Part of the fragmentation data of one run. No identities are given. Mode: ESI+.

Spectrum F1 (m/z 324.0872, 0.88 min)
84.961 (17), 229.050 (86), 247.061 (39), 255.066 (27), 257.045 (86), 273.077 (81), 275.056 (20), 283.061 (71), 291.088 (17), 301.072 (100)

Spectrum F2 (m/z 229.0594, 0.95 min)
125.072 (3), 151.087 (7), 161.019 (7), 170.022 (65), 181.098 (33), 183.059 (9), 193.098 (5), 212.092 (13), 212.110 (3), 229.059 (100)

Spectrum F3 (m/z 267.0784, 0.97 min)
162.078 (3), 176.056 (5), 203.080 (50), 220.907 (3), 221.090 (2), 222.134 (2), 235.108 (4), 244.000 (2), 244.026 (18), 267.078 (100)

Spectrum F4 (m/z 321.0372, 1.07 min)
151.003 (4), 152.948 (16), 170.958 (35), 191.080 (100), 209.093 (4), 253.265 (5), 257.021 (5), 280.098 (4), 293.043 (7), 301.920 (5)

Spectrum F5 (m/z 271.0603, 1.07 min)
84.961 (100), 102.971 (13), 120.981 (4), 225.054 (6), 240.233 (23), 243.065 (10), 253.048 (8), 254.248 (4), 261.074 (4), 271.059 (95)

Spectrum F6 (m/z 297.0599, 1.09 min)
84.961 (3), 158.929 (3), 186.925 (2), 204.935 (5), 214.919 (2), 232.929 (17), 250.939 (11), 256.087 (2), 297.060 (100)

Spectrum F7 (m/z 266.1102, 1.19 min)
117.055 (3), 163.060 (4), 164.093 (5), 216.054 (4), 220.106 (84), 221.090 (5), 238.116 (13), 239.101 (21), 248.115 (22), 266.111 (100)

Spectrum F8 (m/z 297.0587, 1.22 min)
84.961 (4), 151.087 (5), 176.939 (4), 204.934 (5), 206.067 (17), 214.919 (5), 232.929 (25), 233.091 (83), 250.940 (19), 297.059 (100)

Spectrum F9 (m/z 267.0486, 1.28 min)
198.995 (2), 201.987 (3), 203.080 (6), 205.082 (27), 220.906 (3), 237.104 (5), 243.996 (3), 249.103 (33), 249.124 (3), 267.048 (100)

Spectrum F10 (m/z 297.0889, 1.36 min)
84.960 (6), 176.939 (6), 204.934 (6), 205.039 (11), 223.050 (6), 232.929 (37), 233.034 (15), 233.091 (42), 250.940 (26), 297.089 (100)

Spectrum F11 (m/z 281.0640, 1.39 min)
90.977 (4), 123.080 (5), 140.120 (1), 164.094 (1), 234.962 (2), 240.032 (1), 249.118 (11), 263.092 (1), 272.931 (1), 281.064 (100)

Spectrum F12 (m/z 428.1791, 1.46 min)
184.049 (88), 205.082 (100), 267.119 (15)

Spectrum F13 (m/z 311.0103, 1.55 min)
145.024 (15), 175.035 (100)

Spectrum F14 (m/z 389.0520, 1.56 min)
145.024 (14), 175.035 (100), 246.988 (22), 258.988 (7), 276.999 (9), 301.034 (23), 331.045 (5), 343.047 (3), 361.055 (10), 389.052 (4)

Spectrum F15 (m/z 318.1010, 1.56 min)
90.977 (3), 186.077 (3), 205.040 (4), 250.117 (100), 254.036 (3), 254.089 (3), 268.098 (4), 272.099 (43), 286.108 (4), 301.094 (3)

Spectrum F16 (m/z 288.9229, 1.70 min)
90.978 (100), 99.045 (2), 123.092 (2), 127.040 (2), 220.935 (35), 243.067 (2), 248.091 (3)

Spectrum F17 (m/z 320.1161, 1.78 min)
84.961 (69), 102.971 (8), 143.032 (12), 200.069 (9), 272.091 (5), 279.066 (7), 297.077 (100), 302.101 (43), 315.087 (30), 320.112 (63)

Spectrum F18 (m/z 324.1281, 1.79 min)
148.040 (9), 150.056 (5), 164.094 (41), 176.071 (12), 204.066 (32), 246.077 (10), 264.088 (100), 301.069 (5), 306.137 (18), 324.130 (55)

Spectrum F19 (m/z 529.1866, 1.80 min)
230.011 (19), 276.031 (10), 278.047 (15), 294.042 (9), 296.058 (100)

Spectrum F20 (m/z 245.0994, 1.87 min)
120.081 (5), 125.072 (3), 151.073 (36), 165.089 (100), 181.098 (40), 183.100 (5), 195.100 (44), 213.110 (3), 227.126 (14), 245.101 (77)

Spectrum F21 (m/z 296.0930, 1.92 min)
84.961 (50), 102.971 (7), 120.982 (2), 164.094 (100), 227.071 (7), 245.082 (18), 255.066 (4), 263.092 (11), 273.077 (41), 291.087 (28)

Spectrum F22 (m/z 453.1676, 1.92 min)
82.059 (4), 237.056 (10), 255.066 (100), 273.077 (70), 283.061 (52), 301.072 (47)

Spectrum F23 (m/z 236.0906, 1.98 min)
147.064 (10), 158.061 (14), 159.064 (51), 172.076 (27), 174.056 (17), 176.070 (11), 190.097 (12), 200.071 (22), 218.079 (32), 236.091 (100)

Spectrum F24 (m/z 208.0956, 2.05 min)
84.961 (58), 102.971 (10), 120.981 (3), 123.045 (2), 125.987 (10), 143.997 (23), 162.008 (2), 165.055 (3), 180.123 (1), 208.095 (100)

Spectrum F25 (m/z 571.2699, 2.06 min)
102.040 (2), 173.055 (100), 179.159 (3), 205.083 (15), 235.092 (95), 249.108 (83), 267.118 (6), 273.334 (2), 297.097 (3), 297.129 (39)

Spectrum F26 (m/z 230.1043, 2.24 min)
81.034 (81), 96.045 (4), 135.092 (13), 150.078 (3), 162.078 (20), 187.086 (6), 202.109 (15), 212.071 (3), 212.109 (2), 230.107 (100)

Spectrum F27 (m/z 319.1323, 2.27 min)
182.084 (6), 195.092 (3), 209.072 (3), 211.087 (69), 241.098 (12), 247.087 (9), 265.098 (8), 283.109 (4), 301.119 (22), 319.130 (100)

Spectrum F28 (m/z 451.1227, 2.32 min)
86.888 (2), 211.088 (3), 211.124 (2), 238.106 (3), 331.174 (20), 371.167 (4), 451.124 (100)

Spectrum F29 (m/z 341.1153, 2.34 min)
84.082 (17), 84.961 (6), 143.032 (60), 221.069 (11), 249.125 (10), 277.156 (12), 299.093 (4), 300.096 (8), 318.107 (4), 341.119 (100)

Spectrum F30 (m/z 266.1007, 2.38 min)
82.066 (1), 100.076 (1), 111.045 (1), 177.049 (1), 179.118 (24), 207.114 (15), 225.125 (10), 234.136 (1), 248.093 (1), 266.101 (100)

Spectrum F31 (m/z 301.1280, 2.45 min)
130.066 (45), 169.076 (4), 170.061 (12), 185.043 (53), 197.072 (5), 239.083 (5), 242.093 (6), 283.109 (31), 284.104 (35), 301.126 (100)

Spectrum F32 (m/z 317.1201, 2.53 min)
185.072 (3), 197.072 (6), 209.072 (4), 211.087 (19), 217.106 (10), 227.082 (6), 239.082 (6), 281.094 (3), 299.104 (44), 317.120 (100)

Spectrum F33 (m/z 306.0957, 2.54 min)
174.053 (63), 219.092 (6), 260.119 (4), 274.168 (3), 288.114 (100), 306.095 (35)

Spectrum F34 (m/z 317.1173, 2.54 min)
197.072 (7), 209.071 (6), 211.087 (28), 217.105 (10), 227.082 (8), 239.083 (7), 257.093 (4), 281.093 (5), 299.104 (59), 317.118 (100)

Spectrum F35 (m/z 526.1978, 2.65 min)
249.108 (75), 250.112 (16), 311.145 (12), 363.139 (13), 423.162 (15), 434.154 (12), 441.169 (39), 480.148 (34), 508.189 (59), 526.199 (100)

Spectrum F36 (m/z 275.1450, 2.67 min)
151.073 (100), 163.073 (58), 165.089 (39), 177.089 (7), 181.084 (19), 195.100 (42), 213.111 (9), 225.110 (15), 239.104 (5), 257.120 (13)

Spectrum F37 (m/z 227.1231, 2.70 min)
86.097 (15), 90.978 (18), 151.073 (10), 163.076 (4), 165.089 (100), 181.134 (17), 195.100 (19), 209.047 (6), 209.081 (5), 209.130 (9)

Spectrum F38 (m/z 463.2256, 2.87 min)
205.082 (18), 237.108 (12), 249.108 (100), 463.223 (35)

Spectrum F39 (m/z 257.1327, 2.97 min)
137.046 (3), 151.073 (51), 163.073 (46), 165.089 (88), 181.084 (5), 182.084 (5), 195.100 (41), 221.108 (6), 239.119 (28), 257.129 (100)

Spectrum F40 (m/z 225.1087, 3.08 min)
82.066 (2), 121.065 (9), 138.092 (5), 163.073 (100), 165.089 (11), 179.119 (55), 180.103 (10), 195.100 (3), 207.092 (10), 207.113 (19)

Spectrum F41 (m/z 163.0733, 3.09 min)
79.055 (3), 106.066 (7), 107.069 (24), 120.082 (4), 132.045 (4), 134.061 (14), 135.064 (100), 140.030 (5), 145.065 (5), 163.073 (69)

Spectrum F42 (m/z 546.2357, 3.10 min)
84.961 (10), 217.082 (45), 249.108 (64), 279.119 (100), 285.113 (6), 293.135 (15), 303.125 (4), 313.108 (25), 331.119 (11), 341.154 (17)

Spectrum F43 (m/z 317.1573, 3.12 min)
163.073 (100), 177.089 (13), 207.100 (7), 211.095 (5), 225.110 (8), 255.121 (2), 269.109 (3), 272.095 (17)

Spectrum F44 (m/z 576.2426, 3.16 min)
89.061 (6), 133.087 (4), 185.055 (64), 217.082 (3), 247.092 (100), 261.108 (80), 279.118 (3), 309.129 (92), 323.145 (29), 371.166 (19)

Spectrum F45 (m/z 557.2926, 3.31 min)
151.073 (11), 163.073 (19), 165.089 (89), 177.089 (14), 195.100 (100), 207.100 (19), 225.110 (5), 239.126 (10), 269.136 (8), 271.153 (6)

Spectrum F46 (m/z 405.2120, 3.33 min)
151.073 (16), 163.073 (27), 165.089 (15), 193.084 (13), 195.100 (32), 265.105 (19), 267.121 (35), 297.132 (100), 341.158 (10), 373.185 (10)

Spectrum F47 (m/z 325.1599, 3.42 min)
129.017 (7), 130.066 (7), 160.051 (9), 256.086 (3), 264.103 (36), 284.092 (7), 284.140 (3), 301.087 (6), 307.106 (3), 325.162 (100)

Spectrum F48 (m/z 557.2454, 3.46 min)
163.073 (3), 177.089 (3), 195.099 (4), 207.099 (3), 217.082 (40), 239.080 (5), 249.108 (56), 279.119 (100), 293.134 (21), 341.155 (18)

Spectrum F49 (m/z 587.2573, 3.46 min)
185.055 (8), 195.100 (4), 217.082 (3), 239.080 (5), 247.092 (14), 261.108 (100), 279.119 (7), 309.129 (29), 323.145 (36), 371.166 (10)

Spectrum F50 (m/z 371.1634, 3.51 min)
185.055 (13), 217.082 (4), 237.139 (6), 247.092 (13), 261.108 (100), 279.119 (4), 309.129 (13), 323.145 (15)

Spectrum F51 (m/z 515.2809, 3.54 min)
151.073 (91), 153.089 (44), 163.073 (100), 165.089 (91), 177.089 (46), 195.100 (90), 207.100 (49), 223.131 (39), 239.126 (50), 357.165 (51)

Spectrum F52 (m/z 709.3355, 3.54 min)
257.104 (71), 282.088 (19), 293.134 (65), 325.161 (12), 355.072 (20), 355.171 (46), 357.104 (19), 377.149 (100), 396.120 (42), 405.128 (10)

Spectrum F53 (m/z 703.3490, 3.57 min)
217.082 (7), 249.108 (9), 261.108 (20), 279.118 (15), 293.134 (49), 323.145 (9), 325.161 (11), 337.161 (100), 355.172 (29), 385.181 (7)

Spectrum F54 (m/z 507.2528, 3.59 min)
177.089 (2), 249.108 (100), 281.134 (22), 293.134 (2), 337.161 (6), 507.252 (25)

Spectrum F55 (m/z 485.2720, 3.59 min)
151.073 (7), 163.073 (3), 165.089 (71), 177.089 (3), 195.100 (100), 207.100 (3), 227.126 (24), 239.126 (3), 423.157 (3), 455.188 (8)

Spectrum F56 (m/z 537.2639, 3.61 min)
205.082 (16), 217.082 (8), 237.108 (12), 249.108 (78), 261.108 (50), 293.134 (20), 325.160 (6), 337.161 (13), 475.227 (100), 507.253 (16)

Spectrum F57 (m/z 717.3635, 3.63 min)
217.082 (5), 249.108 (3), 261.108 (100), 263.123 (3), 293.134 (88), 323.145 (54), 325.160 (16), 337.161 (11), 355.171 (40), 385.182 (13)

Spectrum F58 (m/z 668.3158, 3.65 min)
261.108 (100), 323.145 (49), 337.161 (47), 385.181 (9)

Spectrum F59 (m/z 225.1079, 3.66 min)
99.045 (2), 100.113 (4), 163.073 (100), 165.089 (9), 179.119 (8), 183.092 (2), 193.077 (17), 195.100 (3), 197.166 (3), 207.114 (4)

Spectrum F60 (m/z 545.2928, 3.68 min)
151.073 (19), 163.073 (88), 165.089 (77), 177.089 (38), 195.100 (100), 207.100 (47), 225.110 (24), 227.126 (22), 239.126 (29), 255.121 (18)

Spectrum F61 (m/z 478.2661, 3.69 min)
163.073 (5), 164.094 (15), 177.089 (100), 207.100 (77), 239.126 (3), 253.142 (5), 269.136 (3), 283.152 (45), 301.163 (8)

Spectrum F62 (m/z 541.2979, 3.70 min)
151.073 (11), 163.073 (8), 165.089 (35), 177.089 (100), 195.100 (31), 207.100 (89), 239.126 (6), 253.142 (5), 283.152 (63), 301.163 (14)

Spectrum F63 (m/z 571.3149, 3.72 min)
151.073 (69), 165.089 (100), 177.089 (57), 195.100 (96), 207.100 (62), 227.126 (7), 269.137 (6), 283.152 (41), 297.122 (30), 301.163 (11)

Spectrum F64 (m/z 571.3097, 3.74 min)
151.073 (67), 163.073 (9), 165.089 (97), 177.089 (58), 195.100 (100), 207.100 (65), 239.126 (7), 253.142 (8), 283.152 (44), 301.163 (11)

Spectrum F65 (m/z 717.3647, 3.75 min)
217.082 (6), 249.107 (3), 261.108 (54), 263.123 (4), 293.134 (100), 323.145 (51), 325.160 (19), 337.161 (84), 355.171 (45), 385.181 (19)

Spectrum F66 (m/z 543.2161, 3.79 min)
163.073 (100), 165.089 (20), 177.089 (66), 195.100 (29), 207.100 (77), 225.111 (40), 239.126 (40), 243.089 (36), 269.136 (26), 337.160 (19)

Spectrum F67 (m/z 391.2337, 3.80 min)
149.024 (10), 163.073 (100), 195.100 (18), 221.115 (27), 233.115 (13), 235.131 (14), 239.126 (18), 243.089 (19), 265.142 (19), 283.152 (36)

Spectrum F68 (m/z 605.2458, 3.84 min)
243.054 (100), 261.108 (23), 263.124 (3), 293.135 (8), 323.146 (13), 337.161 (36), 355.171 (3), 385.181 (10)

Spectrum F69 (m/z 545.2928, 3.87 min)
151.073 (20), 163.073 (49), 165.089 (73), 177.089 (36), 195.100 (100), 207.100 (45), 225.110 (15), 227.126 (18), 239.126 (25), 269.137 (19)

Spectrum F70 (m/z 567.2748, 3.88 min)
217.082 (10), 249.108 (100), 261.108 (25), 281.134 (27), 293.134 (11), 337.160 (10), 443.200 (13), 475.227 (73), 507.253 (21), 519.252 (9)

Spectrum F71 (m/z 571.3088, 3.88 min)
151.073 (16), 163.073 (27), 165.089 (100), 177.089 (97), 195.100 (86), 207.100 (85), 239.126 (27), 253.141 (12), 283.153 (61), 301.163 (16)

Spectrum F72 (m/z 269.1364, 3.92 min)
99.046 (7), 163.073 (61), 177.089 (65), 191.157 (10), 196.113 (11), 207.100 (9), 215.144 (7), 233.165 (12), 241.134 (100), 251.178 (12)

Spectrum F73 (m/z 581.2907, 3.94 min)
249.108 (18), 261.108 (38), 262.111 (9), 293.134 (39), 325.160 (10), 337.161 (24), 338.163 (20), 487.227 (7), 519.253 (100), 551.280 (21)

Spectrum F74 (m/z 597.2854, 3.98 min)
249.108 (79), 261.108 (57), 281.135 (22), 293.134 (25), 443.200 (27), 475.227 (100), 487.227 (54), 505.237 (15), 507.253 (27), 519.254 (25)

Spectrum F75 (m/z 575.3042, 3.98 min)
151.073 (40), 163.073 (57), 165.089 (97), 177.089 (55), 195.100 (100), 207.100 (72), 223.131 (52), 239.126 (32), 357.166 (60), 433.219 (48)

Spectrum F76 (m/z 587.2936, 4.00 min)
261.108 (58), 323.145 (29), 337.161 (100), 385.182 (9)

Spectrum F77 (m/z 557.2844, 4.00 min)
165.089 (3), 177.089 (2), 207.100 (2), 217.082 (5), 249.108 (3), 261.108 (3), 263.124 (4), 293.134 (100), 325.161 (16), 355.171 (26)

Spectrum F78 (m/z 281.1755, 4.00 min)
81.071 (33), 105.071 (23), 107.086 (37), 121.102 (17), 123.118 (19), 147.117 (100), 159.117 (17), 165.128 (21), 263.163 (21), 281.173 (77)

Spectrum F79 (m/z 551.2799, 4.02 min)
205.082 (11), 237.108 (8), 249.108 (39), 293.134 (26), 325.161 (35), 337.161 (100), 369.187 (4), 551.279 (27)

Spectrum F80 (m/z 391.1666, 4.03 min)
144.081 (6), 149.024 (13), 163.073 (37), 195.100 (7), 214.087 (12), 221.115 (9), 239.126 (7), 265.142 (6), 283.152 (13), 391.167 (100)

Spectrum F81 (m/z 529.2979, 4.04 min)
163.073 (22), 165.089 (35), 177.089 (100), 195.100 (34), 207.100 (89), 223.131 (14), 239.126 (22), 253.142 (14), 283.152 (62), 301.163 (14)

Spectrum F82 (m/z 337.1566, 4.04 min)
118.066 (95), 132.081 (22), 160.076 (100), 184.076 (52), 202.087 (82), 220.098 (55), 234.116 (20), 273.103 (22), 319.145 (99), 337.159 (55)

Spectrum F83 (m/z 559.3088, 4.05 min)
151.073 (16), 163.073 (26), 165.089 (19), 177.089 (100), 195.100 (24), 207.100 (99), 239.126 (17), 269.137 (16), 283.152 (51), 301.163 (14)

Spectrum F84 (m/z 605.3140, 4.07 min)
163.073 (100), 177.089 (54), 195.100 (17), 207.100 (72), 209.115 (10), 225.110 (29), 239.126 (46), 255.121 (11), 269.137 (26), 287.147 (9)

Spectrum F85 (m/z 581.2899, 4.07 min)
205.081 (3), 249.108 (66), 249.145 (7), 261.108 (65), 293.134 (51), 325.161 (19), 337.160 (35), 369.187 (10), 519.253 (100), 551.279 (23)

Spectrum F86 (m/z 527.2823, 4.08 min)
151.073 (8), 163.073 (49), 165.089 (41), 177.089 (91), 195.100 (52), 207.100 (100), 227.126 (9), 239.126 (30), 269.137 (41), 283.152 (24)

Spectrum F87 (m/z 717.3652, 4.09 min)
217.082 (6), 249.108 (4), 261.108 (47), 263.123 (5), 293.134 (100), 323.145 (27), 325.161 (18), 337.161 (76), 355.171 (40), 385.182 (16)

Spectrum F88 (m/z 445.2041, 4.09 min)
177.089 (4), 263.124 (4), 291.119 (100), 293.134 (7), 313.072 (25), 321.131 (4), 353.156 (22), 383.166 (8), 397.182 (82), 445.200 (9)

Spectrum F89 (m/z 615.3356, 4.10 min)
163.073 (100), 177.089 (44), 207.100 (42), 225.110 (51), 239.126 (15), 261.108 (18), 283.153 (24), 293.135 (23), 337.161 (26), 338.163 (21)

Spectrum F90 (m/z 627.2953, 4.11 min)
249.108 (41), 261.108 (46), 293.134 (34), 337.161 (21), 443.200 (21), 475.227 (100), 487.226 (32), 505.237 (13), 507.253 (38), 519.253 (15)

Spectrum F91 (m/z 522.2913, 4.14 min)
177.089 (100), 207.100 (72), 253.142 (5), 283.152 (37), 301.163 (5)

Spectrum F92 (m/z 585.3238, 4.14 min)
165.089 (100), 177.089 (31), 195.100 (88), 207.100 (31), 241.141 (4), 253.142 (4), 271.152 (7), 283.152 (26), 301.163 (3)

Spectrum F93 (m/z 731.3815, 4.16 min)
261.108 (16), 293.134 (4), 323.145 (10), 337.161 (40), 369.187 (100), 385.182 (4)

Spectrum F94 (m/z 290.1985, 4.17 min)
146.061 (5), 164.094 (33), 172.076 (7), 184.040 (7), 184.076 (21), 202.087 (7), 212.071 (40), 230.082 (100), 237.149 (4), 290.198 (79)

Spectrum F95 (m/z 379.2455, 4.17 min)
163.073 (42), 164.078 (14), 177.089 (100), 178.093 (40), 179.095 (15), 207.100 (58), 208.103 (30), 209.105 (27), 285.157 (15), 379.247 (39)

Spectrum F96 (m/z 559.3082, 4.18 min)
151.073 (35), 163.073 (39), 165.089 (92), 177.089 (92), 195.100 (100), 207.100 (99), 223.131 (85), 239.126 (34), 283.152 (37), 433.219 (41)

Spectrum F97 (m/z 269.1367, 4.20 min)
163.073 (88), 177.089 (100), 207.100 (14)

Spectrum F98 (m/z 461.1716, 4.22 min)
177.089 (15), 221.116 (8), 235.087 (11), 236.091 (17), 265.098 (21), 266.101 (31), 323.078 (10), 335.078 (12), 399.131 (100), 443.181 (13)

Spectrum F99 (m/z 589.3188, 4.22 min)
163.073 (92), 177.089 (79), 195.100 (19), 207.100 (100), 225.110 (32), 239.126 (59), 269.137 (39), 283.152 (17), 287.147 (8), 301.163 (12)

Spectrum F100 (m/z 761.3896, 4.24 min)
261.108 (10), 263.124 (4), 293.134 (11), 323.145 (13), 337.161 (100), 338.164 (2), 355.172 (5), 384.180 (3), 385.183 (15), 399.198 (8)

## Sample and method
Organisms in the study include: Epicoccum, Bacillus
Acquired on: Q Exactive
Preparation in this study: Crude extracts of 1 L cultures grown for 1 week; analysed on a Q Exactive mass spectrometer.
Run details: time: 1 week; setting: light; material: crude extract of culture
Dataset: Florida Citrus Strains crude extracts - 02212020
